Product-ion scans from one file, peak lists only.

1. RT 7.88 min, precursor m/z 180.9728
112.9857 100

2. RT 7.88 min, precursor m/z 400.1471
99.9256 14
115.9204 4
116.9284 4
118.8995 16
134.8944 2
135.9022 7
364.1711 8
400.1476 100

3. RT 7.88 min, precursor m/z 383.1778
99.9258 7
100.9259 6
101.9240 7
115.9207 4
116.9205 3
116.9285 8
117.9189 4
117.9285 9
118.9259 10
339.1869 1
353.1659 1
371.1767 1
383.1774 100

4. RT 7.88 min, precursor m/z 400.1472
99.9259 15
115.9208 5
116.9287 4
118.8998 16
134.8948 2
135.9025 7
364.1711 8
400.1476 100

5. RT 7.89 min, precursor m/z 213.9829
80.9479 15
88.0757 10
90.9767 42
101.0710 12
110.0201 100
111.0202 37
112.0179 15
138.9954 11
139.9879 17
140.0682 9
144.9822 8
154.9902 28
171.1492 8
172.9564 32
174.9534 9
182.9852 48
205.0172 11
213.9829 17

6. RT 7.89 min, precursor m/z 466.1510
99.9259 19
115.9208 12
116.9287 28
381.1744 100
466.1516 42

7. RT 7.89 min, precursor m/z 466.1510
99.9258 18
115.9207 10
116.9286 27
381.1740 100
466.1514 39

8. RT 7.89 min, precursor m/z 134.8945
99.9258 2
134.8948 100

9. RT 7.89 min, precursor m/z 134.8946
99.9258 2
134.8949 100

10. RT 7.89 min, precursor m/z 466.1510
99.9258 19
115.9208 13
116.9286 30
381.1742 100
466.1515 40

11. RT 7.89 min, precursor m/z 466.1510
99.9258 17
115.9207 11
116.9286 27
381.1741 100
466.1514 39

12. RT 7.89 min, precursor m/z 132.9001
115.9208 100
132.9002 49
